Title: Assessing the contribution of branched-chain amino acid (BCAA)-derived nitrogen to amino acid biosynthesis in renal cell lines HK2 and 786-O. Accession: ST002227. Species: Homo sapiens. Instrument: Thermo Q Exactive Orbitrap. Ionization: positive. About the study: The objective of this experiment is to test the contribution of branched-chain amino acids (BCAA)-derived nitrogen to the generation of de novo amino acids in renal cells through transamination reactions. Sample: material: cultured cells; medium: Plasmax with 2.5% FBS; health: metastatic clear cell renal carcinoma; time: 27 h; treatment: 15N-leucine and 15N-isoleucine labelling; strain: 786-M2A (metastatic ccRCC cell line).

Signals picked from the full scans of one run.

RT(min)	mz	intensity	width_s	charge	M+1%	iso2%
19.39	212.105	1.0e5	8	-	-	-
19.39	346.269	8.7e4	30	-	-	-
19.41	102.127	7.0e5	152	-	-	-
19.41	386.055	3.3e5	32	1	17	-
19.43	253.132	1.9e5	34	-	-	-
19.43	298.187	1.2e5	36	-	-	-
19.45	136.075	1.0e6	65	-	-	-
19.45	271.143	5.2e5	48	-	-	-
19.52	388.052	3.1e5	34	1	15	-
19.52	710.930	1.1e5	54	-	-	-
19.54	141.051	2.5e5	181	-	-	-
19.58	98.984	7.8e5	8	-	-	-
19.58	164.066	7.6e5	211	1	7	16
19.63	157.028	2.7e5	166	-	-	-
19.63	709.932	1.0e5	14	-	-	-
19.69	304.265	9.2e4	58	-	-	-
19.74	98.984	7.5e5	7	-	-	-
19.74	124.042	1.1e5	12	-	-	-
19.76	139.050	1.0e5	8	-	-	-
19.76	710.645	9.3e4	26	-	-	-
19.78	88.075	9.1e5	10	-	-	-
19.78	212.104	1.3e5	22	-	-	-
19.82	98.984	8.4e5	5	-	-	-
19.93	136.075	9.8e5	19	-	-	-
19.93	152.128	3.0e5	291	-	-	-
19.93	212.104	1.6e5	45	-	-	-
19.95	98.984	9.1e5	10	-	-	-
19.95	88.075	8.8e5	13	-	-	-
19.95	244.154	1.1e5	136	-	-	-
19.95	289.227	1.1e5	244	-	-	-
20.02	140.021	1.5e5	203	-	-	-
20.04	147.168	5.8e5	223	-	-	-
20.04	199.179	8.7e4	28	-	-	-
20.06	98.984	8.4e5	5	-	-	-
20.10	88.075	8.4e5	5	-	-	-
20.10	102.034	1.1e5	14	-	-	-
20.16	165.067	9.1e4	157	-	-	-
20.19	710.788	1.1e5	21	-	-	-
20.21	88.075	9.5e5	16	-	-	-
20.21	212.128	9.6e4	17	-	-	-
